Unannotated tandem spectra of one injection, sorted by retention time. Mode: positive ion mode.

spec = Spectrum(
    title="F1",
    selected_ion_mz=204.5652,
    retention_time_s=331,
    mz_values=[117.0709,142.0463,144.9972,147.1062,152.0402,157.9933,160.0164,163.1470,163.9595,165.0397,170.0375,172.0228,175.0382,179.0468,182.0775,185.0582,188.0506,190.0333,192.0378,193.0564,201.0620,202.0514],
    intensity_values=[26,24,24,22,32,29,70,23,34,44,98,27,35,30,33,78,24,27,100,65,24,23]
)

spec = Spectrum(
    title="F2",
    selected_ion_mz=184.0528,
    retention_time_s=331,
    mz_values=[113.9626,124.0141,125.0063,126.1002,133.0419,133.9856,134.0235,143.0228,147.0389,149.9880,152.0282,153.0343,153.0732,154.0336,159.9701,161.0358,166.1129,170.0417,173.0417,179.0463,182.0504,184.0502],
    intensity_values=[9,8,6,6,12,10,7,11,6,7,28,6,6,9,27,76,7,100,6,79,29,8]
)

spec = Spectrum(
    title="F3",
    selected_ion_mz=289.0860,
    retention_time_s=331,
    mz_values=[122.9334,155.0583,159.8723,174.9848,175.0365,179.0182,187.0366,201.0563,229.0836,230.0909,231.0878,251.0648,257.0638,266.0709,267.0719,275.0030,275.0750,276.0833,277.0639,278.0749,281.0347,284.0802],
    intensity_values=[5,5,8,5,21,5,11,6,39,5,5,29,36,89,10,5,100,10,9,9,5,7]
)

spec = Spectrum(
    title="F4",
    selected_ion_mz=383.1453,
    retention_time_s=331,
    mz_values=[135.0829,152.0323,175.0388,187.0391,229.0840,251.0677,257.0654,266.0687,275.0760,275.7094,276.0726,281.0886,285.0394,293.0734,303.0547,321.0630,362.0974,371.1049,373.2819,380.1121,381.0972,383.1468],
    intensity_values=[6,5,9,12,9,11,18,50,35,5,6,6,6,6,25,9,7,97,5,33,6,100]
)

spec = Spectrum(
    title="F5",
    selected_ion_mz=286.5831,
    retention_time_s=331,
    mz_values=[128.0595,175.0317,183.0789,195.0950,201.0579,211.0727,213.0560,229.0869,230.0777,231.0711,248.0596,257.0639,258.0485,258.9200,259.1865,261.1019,262.9433,266.0694,273.0675,275.0756,278.1123,283.0899],
    intensity_values=[6,8,5,5,8,8,10,32,12,7,5,17,8,5,8,5,5,50,7,100,5,12]
)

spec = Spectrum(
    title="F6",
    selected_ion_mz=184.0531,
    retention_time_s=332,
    mz_values=[97.9699,118.9399,128.0687,131.9733,133.0405,141.9577,142.0468,143.9869,147.0411,152.0310,159.9695,161.0363,165.0636,169.0529,170.0401,171.0428,172.0986,173.0529,174.0578,174.9723,179.0448,182.0546],
    intensity_values=[19,7,10,6,8,9,10,9,7,8,30,68,9,7,100,11,7,8,7,13,53,14]
)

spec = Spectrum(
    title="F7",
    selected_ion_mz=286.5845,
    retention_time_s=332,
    mz_values=[143.8804,157.0811,175.0373,187.0382,188.0692,205.0199,208.1135,212.0701,229.0867,230.0755,245.8861,248.0697,256.1758,257.0627,265.0158,266.0693,266.2773,268.2495,273.0677,274.7948,275.0785,282.9244],
    intensity_values=[8,8,13,9,11,9,8,13,25,31,10,14,9,19,10,57,10,9,16,8,100,8]
)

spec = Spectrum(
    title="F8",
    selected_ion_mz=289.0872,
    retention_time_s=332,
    mz_values=[115.0535,159.0776,170.0403,175.0368,176.9800,179.0421,220.9323,229.0821,230.9278,248.0581,249.0094,251.0650,253.0354,257.0630,266.0718,266.2308,275.0734,276.0783,278.0811,284.0816,285.0665,287.0884],
    intensity_values=[5,5,8,9,5,6,5,30,6,6,6,24,6,21,100,6,71,10,9,10,7,14]
)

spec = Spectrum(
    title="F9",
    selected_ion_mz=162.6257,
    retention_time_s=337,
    mz_values=[79.0538,106.0633,107.0819,119.0615,122.0266,122.0966,126.0723,127.0791,131.0599,140.0969,141.0959,145.0722,147.0408,147.0901,149.1054,150.1268,154.1081],
    intensity_values=[22,22,20,39,23,33,27,18,54,59,100,21,23,44,70,28,21]
)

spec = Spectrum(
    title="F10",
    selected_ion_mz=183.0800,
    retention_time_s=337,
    mz_values=[97.9700,105.0328,108.0413,113.9644,115.9790,124.9747,127.9723,128.0609,129.0272,131.0530,152.0335,155.0793,156.9595,159.9708,161.0333,161.1367,163.9419,168.0600,170.0398,176.9776,179.0509,183.0782],
    intensity_values=[6,44,7,6,7,5,5,6,8,11,8,6,5,23,28,7,6,6,59,10,10,100]
)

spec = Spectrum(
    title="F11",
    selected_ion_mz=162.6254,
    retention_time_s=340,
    mz_values=[94.0627,119.0754,121.0868,122.0934,129.0715,131.0590,135.1105,141.0416,141.0959,143.1802,147.0905,148.1077,149.1095,150.0698],
    intensity_values=[15,21,29,47,18,54,15,23,100,16,57,39,27,15]
)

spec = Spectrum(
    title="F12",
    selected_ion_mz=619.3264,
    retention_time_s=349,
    mz_values=[142.0232,147.9948,196.1080,201.0522,208.0753,220.1775,247.1579,281.0788,282.0795,299.0948,337.1043,338.1145,361.1569,361.2372,362.2389,379.2442,480.5221,529.0063,533.7366,591.1730,597.1602,616.4861],
    intensity_values=[5,4,4,4,5,5,6,7,7,5,11,7,5,100,17,5,5,5,5,5,4,4]
)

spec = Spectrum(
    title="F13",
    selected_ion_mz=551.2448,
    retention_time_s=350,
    mz_values=[115.9595,206.0567,229.0819,239.0375,297.1084,340.1099,399.0105,437.1722,438.1756,439.1985,451.1521,451.1934,452.1929,463.3706,493.2013,512.1547,518.9161,525.9858,526.9939,549.2306,549.2922,551.2444],
    intensity_values=[3,3,3,3,3,5,3,10,6,6,3,9,3,3,4,4,4,3,5,8,4,100]
)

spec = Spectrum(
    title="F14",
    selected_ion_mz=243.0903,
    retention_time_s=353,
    mz_values=[85.0599,131.0492,131.9725,153.0185,154.9912,157.0632,173.0576,174.0921,175.0372,176.0473,183.0789,187.0363,189.0184,189.0539,190.0266,212.0930,227.0640,232.0764,234.0904,239.9276,240.1297,241.0811],
    intensity_values=[18,21,18,15,15,16,26,20,100,18,24,36,21,66,21,26,51,38,22,18,18,15]
)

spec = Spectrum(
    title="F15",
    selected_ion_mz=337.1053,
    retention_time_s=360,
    mz_values=[198.1014,205.1565,213.0526,214.1339,235.0193,236.0746,237.1039,277.0745,279.8809,282.0807,284.0567,289.9081,294.8926,297.0588,304.0742,305.0886,308.0917,308.9044,310.0638,311.0762,335.2238,337.1060],
    intensity_values=[6,3,4,3,4,4,3,5,3,3,3,3,3,3,4,4,4,4,13,4,5,100]
)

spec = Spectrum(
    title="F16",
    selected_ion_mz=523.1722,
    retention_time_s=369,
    mz_values=[265.0830,266.0863,281.0788,299.0893,521.1586],
    intensity_values=[100,16,21,6,5]
)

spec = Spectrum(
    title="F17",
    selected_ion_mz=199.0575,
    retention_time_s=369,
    mz_values=[138.9440,138.9638,147.0196,155.0362,155.9149,156.0247,156.9733,167.0398,169.0751,170.9618,174.9327,174.9749,176.0389,176.1642,176.9777,185.0472,188.0521,192.9784,193.9777,194.0505,197.0488,199.0553],
    intensity_values=[14,17,11,15,17,11,11,15,12,14,12,58,67,11,22,100,13,10,11,36,10,13]
)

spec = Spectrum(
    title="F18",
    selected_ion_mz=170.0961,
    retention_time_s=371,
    mz_values=[86.9538,91.0536,93.0563,102.0150,128.0618,130.0084,136.0448,148.0164,152.9531,157.0612,159.0445,170.0960],
    intensity_values=[4,4,6,4,5,6,4,14,2,3,5,100]
)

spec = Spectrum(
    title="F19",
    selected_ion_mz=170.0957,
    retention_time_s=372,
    mz_values=[92.0488,128.0625,130.0071,139.0784,144.0481,148.0182,149.0129,159.0300,165.9994,168.0617,170.0967],
    intensity_values=[6,4,29,4,6,16,5,8,4,5,100]
)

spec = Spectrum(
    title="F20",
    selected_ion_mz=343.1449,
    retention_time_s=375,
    mz_values=[91.0540,105.0323,106.0375,118.0676,119.0492,204.0910,221.1077,222.0919,223.0997,224.1078,240.0984,341.1197,343.1422],
    intensity_values=[21,67,5,6,37,4,68,100,9,66,6,7,25]
)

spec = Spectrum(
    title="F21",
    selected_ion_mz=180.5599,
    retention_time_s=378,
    mz_values=[117.0343,120.0156,122.9552,128.0230,131.0514,134.0130,137.1809,141.0741,149.9928,150.0276,152.0324,156.9741,157.0349,167.0284,168.9095,169.0551,170.0502,175.0422,177.0417,178.0547,178.2267,179.0571],
    intensity_values=[13,9,11,11,9,11,15,12,9,23,13,10,14,11,13,40,25,13,10,100,13,14]
)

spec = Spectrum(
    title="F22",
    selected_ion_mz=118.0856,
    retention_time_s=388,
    mz_values=[117.9602,118.0860,118.1229],
    intensity_values=[18,100,10]
)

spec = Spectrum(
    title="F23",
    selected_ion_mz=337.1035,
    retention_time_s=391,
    mz_values=[111.1146,134.1030,147.0934,158.0705,169.1233,206.8823,213.1631,219.9065,227.0679,290.9034,294.9199,295.0667,297.8565,308.9051,310.0824,314.8557,318.1351,319.3533,320.2077,325.0483,335.2258,337.1008],
    intensity_values=[11,13,15,12,11,14,13,13,16,13,23,14,13,27,16,13,19,14,12,14,42,100]
)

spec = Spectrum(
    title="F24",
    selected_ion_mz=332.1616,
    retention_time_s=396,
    mz_values=[127.1078,149.0569,155.0608,197.0445,229.0857,233.0658,241.0799,244.9263,245.1115,246.1188,267.2956,289.1022,290.8987,296.1000,298.1099,299.0988,310.0826,315.1468,317.2092,323.1166,329.0937,332.1662],
    intensity_values=[13,41,16,27,23,16,12,16,14,13,15,12,18,13,17,12,16,13,11,15,13,100]
)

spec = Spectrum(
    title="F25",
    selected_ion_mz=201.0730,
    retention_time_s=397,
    mz_values=[131.0292,143.0866,148.0572,164.8268,168.9686,169.0513,172.0602,175.0388,176.9772,178.0582,185.0857,186.9152,187.0610,187.1553,189.0487,189.7914,189.9908,192.0639,193.0786,194.9893,197.0537,201.0730],
    intensity_values=[4,5,5,6,5,20,7,5,19,100,4,5,26,6,9,7,7,15,5,8,5,61]
)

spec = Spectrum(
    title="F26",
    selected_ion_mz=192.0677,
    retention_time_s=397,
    mz_values=[107.0485,116.0588,116.9950,127.0866,128.0635,129.0612,139.0383,140.0336,141.0700,143.9387,149.0351,156.0972,162.0405,169.9515,172.0385,178.0575,179.0597,182.8059,182.9729,183.0642,187.0638,190.0709],
    intensity_values=[11,5,6,5,5,5,5,5,5,6,13,7,9,6,6,100,21,7,5,8,67,23]
)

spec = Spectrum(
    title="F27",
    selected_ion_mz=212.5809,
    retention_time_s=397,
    mz_values=[91.0551,114.9700,128.9517,129.9198,131.0496,147.0319,152.9390,168.0652,170.0749,171.0371,178.0532,179.2050,185.0345,185.9623,187.0639,189.0430,190.0581,191.0022,199.0414,199.0706,200.0569,201.0713],
    intensity_values=[11,28,23,14,11,11,11,13,25,11,27,19,10,15,12,13,19,10,9,12,100,28]
)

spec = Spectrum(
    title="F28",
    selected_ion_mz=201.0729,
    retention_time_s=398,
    mz_values=[98.9884,140.0417,141.0685,147.0159,149.0345,169.0286,169.0545,170.0439,173.0651,173.0990,178.0567,178.1383,178.2023,181.0695,187.0620,190.0656,190.7816,192.0706,199.0710,201.0734],
    intensity_values=[4,6,8,5,6,4,15,5,4,8,100,4,5,8,65,10,6,12,13,30]
)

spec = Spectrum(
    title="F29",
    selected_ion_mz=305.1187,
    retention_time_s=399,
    mz_values=[245.1157,251.0272,267.0997,282.1026,291.1068,292.1104],
    intensity_values=[8,4,7,38,100,7]
)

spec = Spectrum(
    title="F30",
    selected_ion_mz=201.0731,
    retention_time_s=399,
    mz_values=[119.0437,131.0488,140.0322,140.9523,141.0718,149.0360,153.0660,169.0532,173.0944,175.0313,176.9707,178.0574,179.0621,180.1936,181.0659,182.9005,184.8399,185.0577,187.0621,194.9911,201.0707],
    intensity_values=[5,6,6,5,6,19,9,10,8,5,13,100,6,6,6,5,6,6,77,5,66]
)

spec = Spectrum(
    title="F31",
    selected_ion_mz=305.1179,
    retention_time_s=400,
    mz_values=[245.1194,262.0657,267.0987,282.1014,291.1072,292.1122],
    intensity_values=[11,4,7,34,100,7]
)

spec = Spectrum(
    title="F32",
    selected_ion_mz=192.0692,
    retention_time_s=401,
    mz_values=[131.0498,135.0447,140.0282,149.0327,153.0195,157.0611,162.0368,163.0893,169.0549,172.0368,178.0575,179.0614,183.0820,183.1626,187.0633,187.1076,188.0616,189.9693,189.9955,190.0394,190.0666],
    intensity_values=[4,5,5,6,5,4,5,4,13,10,100,12,6,8,97,5,8,5,6,6,22]
)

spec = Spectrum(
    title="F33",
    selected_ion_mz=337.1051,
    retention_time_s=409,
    mz_values=[98.9751,189.0545,216.9750,223.0351,234.0168,245.2262,266.0688,278.9762,292.8636,295.0753,295.9301,299.8954,302.2411,303.9144,308.9411,310.0631,310.9484,318.0647,322.0793,334.0667,335.1355,337.1019],
    intensity_values=[4,4,4,4,4,5,4,4,4,5,4,5,8,6,8,6,4,7,4,5,10,100]
)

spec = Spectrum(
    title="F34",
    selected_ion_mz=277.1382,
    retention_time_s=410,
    mz_values=[81.0685,91.0405,119.0174,130.9982,149.0125,156.0368,189.0117,203.0191,226.0647,229.0891,234.9498,240.1028,245.1113,247.9964,252.9652,253.0148,255.9525,257.9672,261.9312,264.0634,266.0716,277.1371],
    intensity_values=[7,4,4,4,9,20,5,5,4,6,12,4,5,4,9,6,6,4,7,5,7,100]
)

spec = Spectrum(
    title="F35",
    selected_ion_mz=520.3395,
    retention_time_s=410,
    mz_values=[184.0727,185.0787,507.5010,520.3463],
    intensity_values=[100,6,6,50]
)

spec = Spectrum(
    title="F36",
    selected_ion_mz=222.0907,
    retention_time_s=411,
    mz_values=[105.0359,133.1015,135.1189,137.1295,149.1343,151.1114,161.0301,161.0972,163.1390,167.0855,174.9814,176.9823,181.9773,187.0843,194.9924,197.9989,198.9471,199.9946,203.1808,204.0712,207.9837,222.0905],
    intensity_values=[9,4,5,4,5,2,5,3,3,3,2,10,5,3,10,7,3,4,13,3,4,100]
)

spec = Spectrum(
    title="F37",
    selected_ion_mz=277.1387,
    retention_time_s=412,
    mz_values=[79.0536,147.0452,149.0123,156.0356,161.1270,165.0459,167.0276,168.8320,173.1311,191.0214,211.0434,229.0858,234.9502,249.9409,252.9605,253.9610,254.1068,258.8986,264.0742,275.0372,275.0727,277.1392],
    intensity_values=[9,13,14,32,10,10,16,10,10,16,9,11,30,11,17,10,11,11,34,9,15,100]
)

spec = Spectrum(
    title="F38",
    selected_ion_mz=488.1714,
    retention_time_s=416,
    mz_values=[175.0392,189.0564,201.0479,244.0602,245.0637,255.1048,272.0561,273.0596,274.0645,446.8601,464.8753,470.1619,471.1790,472.1847,488.1718],
    intensity_values=[4,9,5,52,8,4,100,20,7,5,4,9,16,8,94]
)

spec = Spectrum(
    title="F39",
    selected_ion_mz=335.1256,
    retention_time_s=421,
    mz_values=[84.9620,123.0441,131.0502,135.0014,151.0957,174.0882,175.0594,189.0539,207.7847,231.0718,231.1085,260.9016,274.0838,290.8899,303.1757,306.1007,307.0241,310.1096,317.9175,324.8708,329.1665,335.1242],
    intensity_values=[7,6,8,6,8,5,9,51,6,5,16,6,5,7,7,6,5,7,6,6,5,100]
)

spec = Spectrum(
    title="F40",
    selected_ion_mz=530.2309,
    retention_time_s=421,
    mz_values=[127.0759,159.1476,161.1020,189.0507,205.0434,215.1475,257.0820,313.1364,317.0727,322.1045,355.1546,360.0385,427.2001,437.8320,485.1396,485.9186,497.1989,510.3408,520.8896,528.1802,528.3694,530.2349],
    intensity_values=[2,2,2,4,2,2,4,3,2,4,2,2,7,2,2,2,2,2,2,3,10,100]
)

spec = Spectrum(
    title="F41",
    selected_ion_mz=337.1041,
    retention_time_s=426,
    mz_values=[110.1062,111.0785,119.0465,136.9308,140.1160,151.0690,151.0844,184.0749,190.0822,264.0731,267.9434,272.0257,278.0828,279.0856,284.0497,295.9084,309.9102,312.1844,312.9119,317.9344,331.1771,337.1065],
    intensity_values=[7,5,8,9,6,7,8,6,6,7,7,6,8,6,6,6,6,12,7,7,7,100]
)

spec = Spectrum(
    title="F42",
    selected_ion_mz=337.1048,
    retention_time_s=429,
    mz_values=[190.0490,195.1231,201.0286,219.9514,237.9336,243.0589,246.8486,263.1693,276.9482,284.0567,290.8901,294.9320,298.8918,299.1220,300.0907,302.8586,305.8796,308.9091,310.0784,312.9212,334.8864,337.1007],
    intensity_values=[9,8,9,8,13,11,11,8,13,19,9,12,9,9,8,16,12,8,12,11,13,100]
)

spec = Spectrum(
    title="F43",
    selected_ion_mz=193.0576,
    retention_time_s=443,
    mz_values=[137.1317,147.1886,152.0578,155.0856,161.0363,170.0409,170.9695,177.1092,187.0626],
    intensity_values=[10,13,5,13,27,100,9,10,21]
)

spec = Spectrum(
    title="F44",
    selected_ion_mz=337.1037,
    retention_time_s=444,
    mz_values=[148.0644,158.1082,159.0353,177.0435,195.0223,195.0545,207.1050,230.9265,247.1309,251.0980,308.9099,312.9192,314.1869,316.1075,323.6836,330.8893,332.9450,333.9474,335.1976,335.2286,335.2622,337.1045],
    intensity_values=[11,11,13,13,12,22,10,11,9,10,15,15,11,11,19,10,10,9,8,9,42,100]
)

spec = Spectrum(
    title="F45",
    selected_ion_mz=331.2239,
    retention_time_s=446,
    mz_values=[80.9801,81.0308,107.0841,109.1033,111.0383,121.1050,147.1172,149.0607,149.1137,151.1133,163.1445,163.9766,189.0531,195.0729,204.0432,243.1715,244.1605,266.1185,290.1515,297.0741,329.1714,331.2215],
    intensity_values=[17,59,24,23,46,23,15,33,15,18,27,15,15,15,16,100,21,16,17,15,16,60]
)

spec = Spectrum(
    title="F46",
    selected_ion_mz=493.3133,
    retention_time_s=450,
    mz_values=[184.0740,205.1507,264.1020,265.0793,266.0857,267.1005,305.8428,324.2964,369.1294,369.8106,389.8510,392.0828,419.1862,431.4899,434.3069,440.1745,444.7939,451.1369,453.1252,466.4319,467.1252,493.3111],
    intensity_values=[4,4,4,9,4,6,4,5,4,3,4,4,4,4,3,4,3,7,4,4,4,100]
)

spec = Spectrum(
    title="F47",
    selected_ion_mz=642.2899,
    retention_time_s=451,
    mz_values=[149.0077,229.0805,253.2652,341.9192,388.1654,391.0639,449.1752,451.8050,464.1862,484.9018,504.2298,505.2120,528.2127,529.2168,530.2391,542.2368,543.2416,557.2524,568.2482,596.7051,601.1191,642.2862],
    intensity_values=[2,2,2,2,2,2,5,2,4,2,2,3,10,4,3,16,6,3,9,2,2,100]
)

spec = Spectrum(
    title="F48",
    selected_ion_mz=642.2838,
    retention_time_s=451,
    mz_values=[223.1117,268.0810,340.1242,399.4382,420.1613,437.1788,460.5453,464.3939,473.2359,490.2470,493.1962,494.1990,499.6981,528.2186,529.2231,540.2317,542.2353,543.2366,568.2397,568.2710,569.2599,642.2872],
    intensity_values=[2,1,2,1,1,2,1,1,1,1,1,1,1,5,2,2,11,2,2,1,2,100]
)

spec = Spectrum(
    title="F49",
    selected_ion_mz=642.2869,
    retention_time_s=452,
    mz_values=[336.8860,373.1459,437.1687,452.1940,459.5123,504.2281,515.3067,518.7719,528.2230,529.2217,530.2361,541.2252,542.2370,543.2020,543.2404,568.2473,569.2577,569.6697,581.2590,615.6346,639.1893,642.2867],
    intensity_values=[1,1,1,1,1,2,1,1,11,4,5,3,7,2,4,6,3,2,2,1,2,100]
)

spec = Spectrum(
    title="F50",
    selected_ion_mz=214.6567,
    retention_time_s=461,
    mz_values=[84.9607,110.0511,140.0970,148.0445,148.9568,152.0375,160.0973,161.0475,171.0992,174.9011,175.0515,179.1108,193.0534,193.1253,193.9447,194.0945,198.8010,205.1472],
    intensity_values=[11,13,10,8,15,15,9,11,8,8,11,25,16,100,9,11,11,9]
)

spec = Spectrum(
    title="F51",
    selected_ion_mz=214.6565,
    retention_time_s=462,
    mz_values=[118.0639,126.0808,132.0778,133.0756,136.1218,140.0966,142.9827,143.9949,154.1118,155.0376,161.0360,170.0404,171.1035,179.1167,180.0830,182.0306,185.0646,187.1251,189.0710,193.0602,193.1262,195.0942],
    intensity_values=[7,9,8,7,10,55,9,10,10,7,12,16,7,7,12,8,8,10,7,13,100,7]
)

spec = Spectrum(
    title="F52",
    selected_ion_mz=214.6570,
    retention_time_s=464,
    mz_values=[84.9588,88.0115,140.0967,142.0672,154.1111,161.0382,164.2004,170.0197,170.0419,170.9866,172.9543,179.0395,184.0528,184.9655,187.0240,191.8188,193.0608,193.1269,194.9450,202.0125,202.9526,207.0953],
    intensity_values=[13,14,34,9,12,23,10,9,26,9,13,11,14,13,10,15,54,100,11,12,16,16]
)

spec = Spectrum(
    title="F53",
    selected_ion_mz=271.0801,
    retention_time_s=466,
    mz_values=[97.0508,165.0712,168.0464,175.0100,177.0529,181.0614,182.0726,189.0554,210.0687,213.0029,225.0859,243.0529,244.0480,245.0651,250.0641,257.0641,262.0538,262.0760,263.0650,263.0953,265.0609,271.0816],
    intensity_values=[5,6,6,5,18,7,9,5,9,6,13,8,6,5,6,7,9,35,9,7,10,100]
)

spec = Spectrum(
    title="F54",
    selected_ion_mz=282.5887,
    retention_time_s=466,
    mz_values=[189.0548,225.0916,262.0743,271.0804,272.0812,280.0851],
    intensity_values=[5,5,30,100,8,40]
)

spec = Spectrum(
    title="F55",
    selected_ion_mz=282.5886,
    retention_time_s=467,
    mz_values=[262.0763,271.0801,272.0825,273.0801,280.0866],
    intensity_values=[16,100,8,5,26]
)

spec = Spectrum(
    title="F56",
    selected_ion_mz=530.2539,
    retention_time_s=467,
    mz_values=[131.0498,159.0459,189.0539,190.0596,203.0701,255.1003,269.1197,283.1302,309.1503,363.0865,377.1027,485.1970,486.2018,487.1998],
    intensity_values=[17,4,100,6,29,10,5,25,5,8,10,96,27,4]
)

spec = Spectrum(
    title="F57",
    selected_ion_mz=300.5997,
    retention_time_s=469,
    mz_values=[262.0779,271.0803,280.0886,287.0903,289.0910],
    intensity_values=[11,17,21,4,100]
)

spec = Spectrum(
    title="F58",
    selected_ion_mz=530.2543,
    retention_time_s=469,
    mz_values=[189.0535,190.0548,203.0703,204.0679,217.0891,229.0906,255.0987,269.1236,283.1314,286.0725,287.0777,309.1486,363.0827,377.1064,391.1139,485.1945,486.1956,487.2000,528.1703,530.2614],
    intensity_values=[60,5,16,5,5,6,5,5,12,10,5,8,4,9,4,100,28,8,12,4]
)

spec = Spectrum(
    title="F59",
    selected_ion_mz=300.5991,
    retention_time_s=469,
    mz_values=[187.0515,207.0501,243.0947,248.9370,262.0730,271.0859,280.0874,288.0892,289.0921,298.1009],
    intensity_values=[4,4,4,4,20,16,28,4,100,5]
)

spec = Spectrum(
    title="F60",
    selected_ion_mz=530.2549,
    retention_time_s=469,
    mz_values=[175.0386,177.0527,189.0143,189.0535,190.0547,191.0606,203.0675,217.0858,255.0985,258.0776,269.1197,283.1319,286.0730,287.0737,485.1979,486.1971,487.2107,519.1993,527.3361,527.5341,528.1638,530.2535],
    intensity_values=[7,7,6,85,6,8,29,6,9,10,14,28,6,9,100,27,7,8,7,7,21,17]
)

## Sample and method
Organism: Citrus sinensis
Mass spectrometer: maXis 4G
Preparation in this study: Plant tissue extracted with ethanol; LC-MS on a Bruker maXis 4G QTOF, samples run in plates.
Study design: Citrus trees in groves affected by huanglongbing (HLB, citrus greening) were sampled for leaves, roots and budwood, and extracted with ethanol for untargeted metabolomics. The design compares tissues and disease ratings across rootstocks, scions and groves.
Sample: material: Roots; genotype: rootstock: Sour Orange; hlb disease rating: 1.5; strain: Parson Brown; health: Survivor
Data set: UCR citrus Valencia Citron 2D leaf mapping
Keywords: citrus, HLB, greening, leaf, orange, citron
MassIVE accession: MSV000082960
